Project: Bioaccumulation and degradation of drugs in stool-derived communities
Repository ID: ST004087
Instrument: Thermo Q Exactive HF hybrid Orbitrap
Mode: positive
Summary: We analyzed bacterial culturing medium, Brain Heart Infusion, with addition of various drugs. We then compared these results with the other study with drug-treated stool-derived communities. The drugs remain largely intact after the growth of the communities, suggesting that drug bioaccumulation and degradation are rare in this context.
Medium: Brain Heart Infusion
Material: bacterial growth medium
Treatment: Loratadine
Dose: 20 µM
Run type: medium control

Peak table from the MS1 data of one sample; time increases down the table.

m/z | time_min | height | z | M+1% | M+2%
489.1152 | 3.03 | 5.5e5 | - | - | -
298.6853 | 3.03 | 5.3e5 | - | - | -
292.1633 | 3.03 | 4.9e5 | - | - | -
238.1551 | 3.03 | 4.7e5 | - | - | -
307.2054 | 3.03 | 4.5e5 | - | - | -
390.2103 | 3.03 | 4.4e5 | - | - | -
366.2128 | 3.03 | 4.2e5 | - | - | -
459.2565 | 3.03 | 4.0e5 | - | - | -
411.2467 | 3.03 | 3.6e5 | - | - | -
369.7348 | 3.03 | 3.6e5 | - | - | -
649.2880 | 3.03 | 3.2e5 | - | - | -
278.6821 | 3.03 | 3.2e5 | - | - | -
98.5944 | 3.03 | 3.0e5 | - | - | -
289.1620 | 3.04 | 3.4e6 | 1 | 12 | 24
290.1460 | 3.04 | 3.3e6 | - | - | -
518.2653 | 3.04 | 2.1e6 | 2 | 51 | -
295.1501 | 3.04 | 1.5e6 | 1 | 16 | -
335.1927 | 3.04 | 1.3e6 | - | - | -
374.2764 | 3.04 | 1.3e6 | - | - | -
187.6418 | 3.04 | 9.7e5 | 2 | 23 | -
332.1929 | 3.04 | 9.5e5 | - | - | -
402.2826 | 3.04 | 8.2e5 | - | - | -
252.1627 | 3.04 | 8.0e5 | 2 | 24 | -
391.1940 | 3.04 | 7.2e5 | - | - | -
383.2402 | 3.04 | 6.8e5 | - | - | -
433.2406 | 3.04 | 4.1e5 | - | - | -
309.6945 | 3.04 | 3.5e5 | - | - | -
286.6848 | 3.04 | 3.3e5 | - | - | -
404.2140 | 3.04 | 3.8e6 | 1 | 14 | -
517.3348 | 3.04 | 2.7e6 | 1 | 23 | -
146.1653 | 3.04 | 1.9e6 | - | - | -
362.2035 | 3.04 | 1.8e6 | - | - | -
363.1876 | 3.04 | 1.6e6 | 1 | 14 | -
266.1661 | 3.04 | 1.2e6 | 2 | 27 | -
432.2204 | 3.04 | 8.2e5 | - | - | -
237.1636 | 3.04 | 7.5e5 | - | - | -
319.1726 | 3.04 | 6.4e5 | - | - | -
623.2156 | 3.04 | 5.3e5 | - | - | -
265.6744 | 3.04 | 4.1e5 | - | - | -
476.7109 | 3.04 | 3.5e5 | - | - | -
419.2133 | 3.04 | 3.5e5 | - | - | -
473.2471 | 3.04 | 3.4e5 | - | - | -
347.1677 | 3.04 | 3.0e5 | - | - | -
380.2030 | 3.05 | 1.0e6 | - | - | -
173.1342 | 3.05 | 9.4e5 | - | - | -
391.1820 | 3.05 | 7.0e5 | - | - | -
410.2136 | 3.05 | 4.8e5 | - | - | -
252.1694 | 3.05 | 4.7e5 | - | - | -
301.6849 | 3.05 | 4.0e5 | - | - | -
475.3244 | 3.05 | 3.6e5 | - | - | -
250.1589 | 3.05 | 3.3e5 | - | - | -
349.1721 | 3.06 | 2.2e6 | 1 | 14 | -
390.1984 | 3.06 | 1.6e6 | - | - | -
259.6274 | 3.06 | 1.3e6 | 2 | 25 | -
238.1658 | 3.06 | 6.8e5 | - | - | -
377.1668 | 3.06 | 6.0e5 | - | - | -
515.2635 | 3.06 | 4.8e5 | 2 | 56 | -
551.1949 | 3.06 | 4.5e5 | - | - | -
300.1976 | 3.06 | 4.3e5 | - | - | -
401.8954 | 3.06 | 4.2e5 | 3 | 74 | -
401.2632 | 3.06 | 3.7e5 | - | - | -
293.1359 | 3.06 | 3.7e5 | - | - | -
388.7127 | 3.06 | 3.4e5 | - | - | -
485.9736 | 3.06 | 3.4e5 | - | - | -
400.2669 | 3.06 | 3.3e5 | - | - | -
308.1588 | 3.06 | 3.3e5 | - | - | -
631.3677 | 3.06 | 3.1e5 | - | - | -
491.7883 | 3.07 | 2.1e6 | 2 | 37 | -
343.8447 | 3.07 | 3.3e5 | 3 | 64 | -
236.1556 | 3.07 | 3.0e5 | - | - | -
328.1944 | 3.07 | 8.0e5 | 3 | 55 | -
420.7145 | 3.07 | 6.4e5 | 2 | 53 | -
156.5927 | 3.07 | 6.1e5 | - | - | -
200.6370 | 3.07 | 5.1e5 | - | - | -
587.3098 | 3.07 | 4.5e5 | - | - | -
373.1776 | 3.07 | 3.7e5 | - | - | -
151.0353 | 3.08 | 1.0e6 | 1 | 12 | 17
187.6292 | 3.08 | 6.8e5 | - | - | -
142.5896 | 3.08 | 5.9e5 | - | - | -
484.7805 | 3.08 | 3.7e5 | - | - | -
380.2170 | 3.09 | 8.0e5 | 2 | 47 | -
261.0372 | 3.09 | 4.3e5 | - | - | -
201.6324 | 3.09 | 3.9e5 | - | - | -
251.1608 | 3.09 | 3.0e5 | - | - | -
72.0813 | 3.10 | 1.5e6 | - | - | -
166.1137 | 3.10 | 1.4e6 | 2 | 11 | -
352.1175 | 3.10 | 9.8e5 | - | - | -
152.1106 | 3.10 | 7.4e5 | 2 | 14 | -
173.6262 | 3.10 | 5.1e5 | - | - | -
202.6346 | 3.10 | 4.8e5 | - | - | -
216.6320 | 3.10 | 4.7e5 | - | - | -
477.7722 | 3.10 | 4.3e5 | 2 | 32 | -
374.2513 | 3.10 | 3.2e5 | - | - | -
346.2451 | 3.10 | 5.7e5 | 1 | 19 | -
216.1398 | 3.10 | 3.0e5 | - | - | -
188.6315 | 3.10 | 3.0e5 | - | - | -
275.2080 | 3.11 | 3.7e6 | 1 | 11 | -
303.2141 | 3.11 | 2.3e6 | 1 | 13 | -
312.1781 | 3.11 | 4.8e5 | - | - | -
412.2305 | 3.11 | 4.2e5 | - | - | -
376.2556 | 3.11 | 4.0e5 | - | - | -
266.6582 | 3.12 | 1.3e6 | 2 | 22 | -
532.3091 | 3.12 | 5.4e5 | 1 | 22 | -
332.2295 | 3.12 | 3.5e5 | - | - | -
357.6936 | 3.12 | 8.3e5 | 2 | 31 | -
362.2401 | 3.12 | 3.5e5 | - | - | -
322.1749 | 3.14 | 5.1e5 | 2 | 33 | -
380.2353 | 3.14 | 4.0e5 | 2 | 40 | -
390.7044 | 3.16 | 2.0e6 | 2 | 42 | -
426.2229 | 3.16 | 8.9e5 | 2 | 58 | -
308.2180 | 3.16 | 3.6e5 | - | - | -
260.8054 | 3.17 | 5.2e5 | 3 | 32 | -
116.0708 | 3.18 | 2.4e6 | - | - | -
60.0449 | 3.19 | 8.8e5 | - | - | -
118.0654 | 3.19 | 1.7e6 | - | - | -
72.0813 | 3.20 | 2.1e6 | - | - | -
97.0400 | 3.21 | 3.5e5 | - | - | -
116.0708 | 3.22 | 2.6e6 | - | - | -
72.0813 | 3.22 | 2.4e6 | - | - | -
74.0969 | 3.22 | 1.7e6 | - | - | -
129.1388 | 3.22 | 4.4e5 | - | - | -
86.0605 | 3.24 | 1.1e6 | - | - | -
203.2231 | 3.25 | 3.5e5 | - | - | -
118.0654 | 3.27 | 2.2e6 | - | - | -
100.0760 | 3.28 | 1.1e6 | - | - | -
114.0916 | 3.28 | 1.1e6 | - | - | -
125.9864 | 3.28 | 1.1e6 | - | - | -
86.0605 | 3.29 | 1.2e6 | - | - | -
167.0129 | 3.30 | 8.3e5 | - | - | -
143.9969 | 3.31 | 2.9e5 | - | - | -
74.0969 | 3.32 | 1.7e6 | - | - | -
107.0705 | 3.32 | 8.6e5 | - | - | -
102.0553 | 3.32 | 7.6e5 | - | - | -
426.2229 | 3.32 | 6.8e5 | 2 | 47 | -
74.0971 | 3.33 | 1.6e6 | - | - | -
118.0654 | 3.34 | 2.3e6 | - | - | -
214.0802 | 3.35 | 3.2e5 | - | - | -
95.0495 | 3.35 | 6.4e5 | - | - | -
60.0450 | 3.36 | 1.1e6 | - | - | -
72.0813 | 3.38 | 2.2e6 | - | - | -
104.0709 | 3.38 | 1.2e6 | - | - | -
116.0708 | 3.39 | 2.1e6 | - | - | -
113.9639 | 3.39 | 3.7e5 | - | - | -
242.9826 | 3.39 | 3.4e5 | - | - | -
74.0969 | 3.39 | 1.8e6 | - | - | -
100.0760 | 3.39 | 1.2e6 | - | - | -
215.0162 | 3.39 | 3.5e5 | - | - | -
114.0916 | 3.40 | 1.2e6 | - | - | -
144.0656 | 3.41 | 4.7e5 | - | - | -
214.0992 | 3.42 | 4.2e5 | - | - | -
77.0395 | 3.42 | 3.2e5 | - | - | -
100.0760 | 3.42 | 1.3e6 | - | - | -
100.0760 | 3.46 | 1.3e6 | - | - | -
104.0709 | 3.46 | 1.2e6 | - | - | -
72.0813 | 3.46 | 2.0e6 | - | - | -
114.0916 | 3.46 | 1.3e6 | - | - | -
86.0604 | 3.46 | 1.1e6 | - | - | -
116.0708 | 3.47 | 2.1e6 | - | - | -
118.0653 | 3.48 | 2.4e6 | - | - | -
86.0604 | 3.49 | 1.1e6 | - | - | -
60.0449 | 3.50 | 1.4e6 | - | - | -
100.0760 | 3.51 | 1.2e6 | - | - | -
61.0402 | 3.54 | 1.0e6 | - | - | -
74.0969 | 3.55 | 1.2e6 | - | - | -
88.1124 | 3.57 | 6.6e5 | - | - | -
72.0812 | 3.58 | 1.9e6 | - | - | -
100.0760 | 3.58 | 1.1e6 | - | - | -
116.0708 | 3.62 | 1.9e6 | - | - | -
72.0813 | 3.63 | 2.1e6 | - | - | -
74.0969 | 3.63 | 1.1e6 | - | - | -
86.0604 | 3.63 | 8.4e5 | 1 | 5 | -
537.5354 | 3.63 | 5.4e5 | 1 | 36 | 10
680.4805 | 3.63 | 3.5e5 | 1 | 49 | 18
166.0973 | 3.63 | 3.2e5 | 1 | 15 | -
60.0449 | 3.64 | 1.5e6 | - | - | -
114.0915 | 3.64 | 1.1e6 | - | - | -
72.0813 | 3.66 | 1.9e6 | - | - | -
88.1124 | 3.68 | 7.5e5 | - | - | -
61.0402 | 3.72 | 1.3e6 | - | - | -
88.1125 | 3.73 | 7.6e5 | - | - | -
102.1280 | 3.74 | 1.2e6 | - | - | -
61.0402 | 3.75 | 1.0e6 | - | - | -
72.0813 | 3.75 | 1.9e6 | - | - | -
74.0969 | 3.76 | 1.2e6 | - | - | -
